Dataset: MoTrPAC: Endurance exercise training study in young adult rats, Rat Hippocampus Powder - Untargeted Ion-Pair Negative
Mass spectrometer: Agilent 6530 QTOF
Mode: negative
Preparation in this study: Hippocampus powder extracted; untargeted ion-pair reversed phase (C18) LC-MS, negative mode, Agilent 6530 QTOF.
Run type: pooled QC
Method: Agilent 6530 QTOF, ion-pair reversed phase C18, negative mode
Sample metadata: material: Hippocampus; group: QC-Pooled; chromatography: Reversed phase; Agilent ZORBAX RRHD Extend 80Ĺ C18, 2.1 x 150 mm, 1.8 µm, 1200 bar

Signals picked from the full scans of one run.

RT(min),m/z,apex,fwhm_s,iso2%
10.41,627.145,2.1e3,15,-
10.41,1158.132,2.1e3,5,-
10.41,95.445,2.0e3,5,-
10.41,68.203,1.5e3,8,-
10.41,1015.160,1.4e3,7,-
10.41,1097.173,1.4e3,5,-
10.41,1053.198,1.3e3,5,-
10.41,68.289,1.3e3,6,-
10.41,1166.456,1.3e3,4,-
10.41,677.148,1.1e3,6,-
10.41,128.358,1.1e3,4,-
10.41,665.152,1.0e3,9,-
10.41,663.122,1.0e3,8,-
10.41,97.546,9.8e2,5,-
10.41,1188.443,9.7e2,4,-
10.41,1160.206,9.7e2,9,-
10.42,128.036,3.1e3,6,-
10.42,650.146,3.1e3,7,-
10.42,949.212,2.9e3,5,-
10.42,146.046,2.8e3,6,-
10.42,727.127,2.5e3,6,-
10.42,661.125,2.3e3,12,-
10.42,67.995,2.2e3,7,-
10.42,68.494,2.2e3,5,-
10.42,933.246,1.8e3,8,-
10.42,95.158,1.8e3,5,-
10.42,848.060,1.8e3,9,-
10.42,70.078,1.8e3,7,-
10.42,1138.223,1.7e3,6,52
10.42,97.353,1.5e3,5,-
10.42,70.162,1.5e3,7,-
10.42,95.540,1.4e3,4,-
10.42,69.910,1.4e3,7,-
10.42,550.108,1.1e3,6,-
10.42,573.188,1.1e3,7,-
10.42,97.257,1.1e3,6,-
10.42,95.636,1.1e3,6,-
10.42,823.152,1.0e3,7,-
10.42,68.121,1.0e3,6,-
10.42,97.450,1.0e3,6,-
10.42,97.641,9.1e2,4,-
10.44,68.411,3.6e3,6,-
10.44,68.578,1.3e3,6,-
10.44,226.036,1.1e3,5,-
10.46,69.994,2.1e3,8,-
10.46,666.144,9.2e2,9,-
10.47,1136.190,3.9e3,3,-
10.47,695.162,1.6e3,14,-
10.47,1013.178,1.6e3,9,-
10.47,620.081,1.2e3,7,-
10.47,404.012,1.2e3,11,-
10.47,723.156,1.0e3,5,-
10.47,619.079,1.0e3,4,-
10.51,1150.179,1.7e3,7,38
10.51,802.064,1.2e3,5,-
10.51,955.972,1.0e3,122,-
10.51,705.120,1.0e3,7,-
10.52,595.138,2.8e3,6,-
10.52,1194.143,2.2e3,7,32
10.52,587.099,1.7e3,7,-
10.52,889.096,1.6e3,6,-
10.52,693.193,1.3e3,5,-
10.52,809.131,1.1e3,6,-
10.52,671.206,9.7e2,7,-
10.54,854.130,4.2e3,7,-
10.54,830.190,3.8e3,6,23
10.54,991.083,3.4e3,7,-
10.54,695.282,3.1e3,7,-
10.54,782.058,3.0e3,7,-
10.54,1172.162,2.2e3,8,-
10.54,876.111,1.7e3,7,-
10.54,528.053,1.6e3,5,-
10.54,1007.047,1.5e3,4,-
10.54,804.043,1.3e3,5,-
10.54,937.149,1.1e3,6,-
10.56,427.138,2.9e3,8,-
10.56,445.059,2.2e3,7,-
10.56,509.140,1.7e3,8,-
10.56,731.073,1.6e3,7,-
10.56,874.150,1.5e3,4,-
10.56,673.095,1.3e3,7,-
10.56,798.235,1.0e3,5,-
10.57,430.112,3.0e3,8,-
10.57,611.133,2.0e3,10,-
10.57,795.259,2.0e3,6,-
10.57,569.028,1.9e3,7,-
10.57,654.004,1.2e3,9,-
10.57,515.088,1.1e3,4,-
10.57,826.019,1.1e3,5,-
10.57,903.111,1.0e3,11,-
10.59,632.092,1.0e3,6,-
10.59,898.097,9.7e2,7,-
10.61,1086.064,1.1e3,5,-
10.62,622.991,2.2e3,7,-
10.62,912.089,9.8e2,9,-
10.64,218.031,3.0e3,6,-
10.64,686.038,1.9e3,8,-
10.64,645.013,1.3e3,9,-
10.64,410.146,1.1e3,4,-
10.64,685.985,1.1e3,5,-
10.66,887.115,2.2e3,8,-
10.67,533.174,1.6e3,7,-
10.67,909.097,1.3e3,7,-
10.71,1035.175,2.7e3,7,25
10.71,558.063,2.0e3,8,-
10.71,498.068,1.7e3,8,-
10.71,891.110,1.6e3,6,-
10.71,869.126,1.5e3,6,-
10.71,1057.157,1.1e3,6,-
10.72,544.049,2.4e3,7,-
10.72,497.065,2.4e3,6,-
10.74,146.966,3.5e3,9,-
10.74,621.038,2.1e3,9,-
10.74,828.114,1.5e3,5,-
10.74,586.093,9.9e2,5,-
10.76,630.086,2.3e3,6,-
10.76,660.014,1.9e3,6,-
10.76,732.104,1.2e3,8,-
10.76,745.033,1.0e3,8,-
10.76,984.993,1.0e3,47,-
10.77,482.960,1.3e3,9,-
10.77,1127.200,9.8e2,8,-
10.79,514.039,1.4e3,5,-
10.79,342.044,1.4e3,7,-
10.81,419.988,1.3e3,7,-
10.81,667.125,1.2e3,8,-
10.81,729.062,1.1e3,5,-
10.81,826.012,9.6e2,7,-
10.82,1006.164,3.1e3,5,-
10.82,707.078,2.7e3,5,-
10.82,1028.145,1.9e3,8,-
10.82,432.127,1.7e3,8,-
10.82,1050.129,1.6e3,5,-
10.82,641.133,1.5e3,4,-
10.82,1170.106,1.4e3,5,-
10.82,110.025,1.2e3,9,-
10.82,711.191,1.0e3,11,-
10.82,879.970,1.0e3,10,-
10.82,1072.115,9.9e2,5,-
10.82,775.176,9.4e2,4,-
10.84,302.052,4.1e3,8,-
10.84,1192.091,3.6e3,5,21
10.84,744.087,1.5e3,5,-
10.84,240.051,1.4e3,8,-
10.86,893.004,2.9e3,6,-
10.86,790.166,1.3e3,13,-
10.86,812.207,1.2e3,13,-
10.86,865.012,1.1e3,6,-
10.87,827.062,1.5e3,7,-
10.87,590.955,9.1e2,7,-
10.89,521.008,3.3e3,6,-
10.89,542.989,9.6e2,11,-
10.91,1078.930,3.3e3,8,-
10.91,1065.896,2.6e3,7,-
10.91,603.956,2.5e3,5,-
10.91,1050.938,2.4e3,6,-
10.91,1049.982,1.5e3,6,-
10.91,1072.918,1.5e3,7,-
10.91,625.941,1.4e3,6,-
10.91,634.929,1.3e3,9,-
10.91,1100.911,1.2e3,7,-
10.91,1068.906,1.1e3,8,-
10.91,587.979,1.1e3,11,-
10.91,621.922,9.2e2,11,-
10.92,612.948,3.0e3,11,-
10.92,771.947,2.8e3,5,-
10.92,1159.039,2.2e3,6,-
10.92,793.930,1.8e3,6,-
10.92,1028.001,1.6e3,7,-
10.92,558.899,1.4e3,9,-
10.92,1028.985,1.1e3,5,-
10.92,606.931,1.1e3,7,-
10.92,1090.884,9.7e2,10,-
10.94,885.108,1.5e3,9,-
10.94,264.952,1.5e3,6,-
10.96,733.148,3.2e3,9,-
10.96,734.151,3.0e3,7,35
10.96,768.181,2.2e3,8,-
10.96,1152.204,1.9e3,7,28
10.96,549.952,1.8e3,11,-
10.96,1181.023,1.4e3,5,-
10.96,739.203,1.3e3,11,-
10.96,756.136,1.0e3,10,-
10.96,749.927,9.1e2,21,-
10.97,674.028,3.3e3,7,-
10.97,885.115,1.6e3,9,-
11.01,804.098,1.0e3,7,-
11.02,662.217,1.7e3,10,-
11.02,942.135,1.0e3,8,-
11.07,449.106,9.5e2,6,-
11.12,683.129,4.1e3,6,-
11.12,705.113,9.8e2,7,-
11.14,784.076,1.1e3,11,-
11.14,750.927,9.9e2,6,-
11.21,194.989,3.0e3,5,-
11.21,178.978,2.4e3,7,-
11.22,84.992,2.1e3,10,-
11.22,952.139,1.4e3,6,-
11.22,130.992,1.2e3,12,-
11.22,131.945,1.1e3,42,-
11.26,1146.070,2.6e3,13,29
11.26,112.986,1.9e3,12,-
11.26,443.182,1.5e3,7,-
11.27,116.928,1.1e3,25,-
11.27,1115.641,9.7e2,8,-
11.29,1093.659,3.9e3,6,-
11.29,1127.101,2.4e3,9,45
11.29,1109.127,1.8e3,8,20
11.29,535.087,1.6e3,6,-
11.29,1097.633,1.4e3,6,-
11.31,1104.149,2.2e3,7,-
11.31,1131.106,1.5e3,9,-
11.31,207.012,1.4e3,5,-
11.32,377.191,1.2e3,18,-
11.34,1153.088,1.1e3,13,-
11.34,612.949,9.1e2,16,-
11.36,873.068,1.6e3,7,-
11.36,1118.142,1.5e3,10,-
11.37,895.050,2.2e3,7,-
11.39,810.072,1.8e3,9,-
11.39,1149.977,9.8e2,5,-
11.41,316.919,1.3e3,7,-
11.41,1126.090,9.7e2,6,-
11.42,527.968,1.7e3,12,-
11.44,259.001,1.3e3,6,-
11.44,395.149,1.3e3,10,-
11.47,808.120,2.5e3,8,-
11.47,830.102,9.9e2,9,-
11.51,115.921,1.6e3,29,-
11.52,366.265,3.2e3,9,-
11.52,226.995,1.5e3,14,-
11.52,161.914,1.4e3,19,-
11.52,913.915,1.2e3,6,-
11.52,339.301,1.0e3,10,-
11.54,132.924,2.9e3,29,-
11.54,372.214,2.4e3,8,-
11.54,399.323,2.4e3,9,-
11.54,402.298,1.7e3,8,-
11.56,369.241,1.3e3,6,-
11.57,612.250,1.9e3,8,-
11.59,784.151,1.1e3,13,-
11.67,168.990,2.8e3,7,-
11.67,477.185,2.3e3,7,-
11.72,259.001,1.4e3,15,-
11.72,387.025,1.1e3,10,-
11.76,377.189,9.6e2,10,-
11.77,100.934,1.5e3,10,-
11.80,357.312,1.2e3,9,-
11.85,116.928,9.1e2,12,-
11.87,486.877,1.4e3,10,-
11.90,327.197,1.5e3,17,-
11.90,485.334,1.3e3,9,-
11.92,339.302,3.9e3,9,-
11.92,244.985,2.0e3,11,-
11.94,911.764,1.4e3,32,-
11.95,996.740,1.6e3,34,-
11.95,808.598,1.2e3,29,-
11.95,509.189,9.6e2,9,-
11.97,180.990,1.1e3,11,-
12.00,1072.179,9.7e2,16,-
12.04,1166.697,1.2e3,29,-
12.07,316.921,1.7e3,14,-
12.07,826.787,1.6e3,28,-
12.10,432.272,1.8e3,10,-
12.10,656.831,1.8e3,35,-
12.12,741.809,1.5e3,40,-
12.12,327.196,1.5e3,37,-
12.14,1141.344,2.1e3,6,-
12.14,401.898,1.6e3,15,-
12.14,1081.718,1.4e3,33,-
12.15,1163.323,1.4e3,6,-
12.17,571.854,1.4e3,14,-
12.19,387.026,1.5e3,12,-
12.19,593.023,9.1e2,10,-
12.20,554.008,1.4e3,7,-
12.20,595.995,1.1e3,7,-
12.20,511.015,9.2e2,11,-
12.22,551.032,1.3e3,16,-
12.22,389.242,1.2e3,11,-
12.22,547.990,9.8e2,19,-
12.22,709.019,9.6e2,22,-
12.24,505.002,1.7e3,15,-
12.24,589.978,1.5e3,18,-
12.24,629.994,1.4e3,8,-
12.24,474.977,1.0e3,10,-
12.25,545.016,1.9e3,13,-
12.25,430.329,1.2e3,14,-
12.27,465.987,2.1e3,11,-
12.27,587.004,1.6e3,18,-
12.27,507.975,1.1e3,17,-
12.27,538.999,1.1e3,10,-
12.29,627.018,1.5e3,18,-
12.29,621.006,1.3e3,10,-
12.29,703.004,1.1e3,10,-
12.29,662.991,9.2e2,10,-
12.30,463.012,2.6e3,13,-
12.30,422.997,1.4e3,16,-
12.30,217.003,1.1e3,14,-
12.30,498.985,9.0e2,7,-
12.32,669.007,1.3e3,11,-
12.32,955.972,9.6e2,48,-
12.34,381.010,1.2e3,13,-
12.34,276.992,1.1e3,13,-
12.35,225.927,2.4e3,16,-
12.39,905.746,9.4e2,15,-
12.45,911.471,2.3e3,8,-
12.45,924.126,1.0e3,8,-
12.47,414.261,2.0e3,9,-
12.49,933.455,1.0e3,6,-
12.50,309.000,1.1e3,6,-
12.50,593.020,1.1e3,16,-
12.50,1009.103,9.4e2,9,-
12.55,294.982,1.0e3,6,-
12.55,595.999,9.4e2,9,-
12.59,984.997,1.1e3,37,-
12.60,551.030,9.3e2,18,-
12.65,673.033,9.8e2,8,-
12.67,593.025,1.2e3,8,-
12.80,511.020,1.1e3,7,-
12.80,645.025,1.0e3,12,-
12.80,569.026,9.1e2,10,-
12.82,474.235,9.5e2,9,-
12.82,119.036,9.2e2,15,-
12.84,445.188,1.4e3,6,-
12.84,701.030,9.9e2,6,-
12.84,657.034,9.1e2,6,-
12.85,761.027,1.1e3,8,-
12.85,647.021,9.9e2,6,-
12.85,833.047,9.6e2,18,-
12.87,425.339,1.2e3,8,-
12.87,757.037,1.2e3,8,-
12.89,737.035,1.1e3,7,-
12.89,581.035,1.1e3,7,-
12.89,707.028,1.0e3,17,-
12.89,773.045,1.0e3,14,-
12.89,543.033,9.1e2,10,-
12.89,717.027,9.0e2,10,-
12.90,112.986,1.2e3,13,-
12.90,554.008,1.1e3,28,-
12.90,387.025,1.0e3,42,-
12.92,583.030,1.2e3,8,-
12.92,631.041,1.2e3,6,-
12.92,687.036,1.2e3,11,-
12.92,781.042,1.1e3,11,-
12.92,591.042,1.0e3,11,-
12.92,820.770,9.8e2,23,-
12.92,565.025,9.3e2,6,-
12.94,593.031,1.3e3,11,-
12.94,705.036,1.3e3,13,-
12.94,755.051,1.1e3,11,-
12.94,639.028,1.0e3,24,-
12.94,679.033,9.0e2,14,-
12.95,871.038,1.1e3,7,-
12.95,601.031,9.9e2,7,-
12.95,703.035,9.6e2,12,-
12.97,607.028,1.1e3,8,-
12.97,982.021,1.1e3,14,-
12.99,797.032,1.1e3,15,-
12.99,713.041,1.0e3,8,-
12.99,625.042,9.4e2,9,-
12.99,605.046,9.1e2,8,-
12.99,711.027,9.0e2,6,-
13.00,558.329,2.0e3,7,-
13.00,723.037,1.5e3,19,-
13.00,623.040,1.3e3,31,-
13.00,637.034,1.1e3,16,-
13.00,775.049,1.0e3,6,-
13.02,709.033,1.5e3,12,-
13.02,785.032,1.3e3,11,-
13.02,555.353,1.3e3,7,-
13.02,739.022,1.3e3,8,-
13.02,781.053,1.0e3,6,-
13.04,699.042,1.2e3,8,-
13.04,713.026,1.1e3,6,-
13.05,735.042,1.7e3,20,-
13.05,701.028,1.3e3,7,-
13.05,725.030,1.3e3,9,-
13.05,565.039,1.1e3,13,-
13.05,697.039,9.7e2,9,-
13.07,695.027,1.2e3,17,-
13.07,915.042,9.4e2,6,-
13.09,627.030,1.9e3,14,-
13.09,689.044,1.7e3,19,-
13.09,775.031,1.5e3,9,-
13.09,767.035,1.4e3,9,-
13.09,957.050,9.3e2,5,-
13.10,803.038,1.5e3,14,-
13.10,763.039,1.5e3,16,-
13.10,401.338,1.4e3,6,-
13.10,595.035,1.4e3,12,-
13.10,583.028,1.3e3,10,-
13.10,811.051,1.0e3,15,-
13.10,839.033,1.0e3,10,-
13.10,871.058,9.2e2,8,-
13.12,761.040,1.2e3,14,-
13.12,724.039,1.1e3,13,-
13.12,749.047,1.1e3,27,-
13.12,923.042,9.4e2,8,-
13.12,585.028,9.2e2,12,-
13.14,739.048,1.5e3,5,-
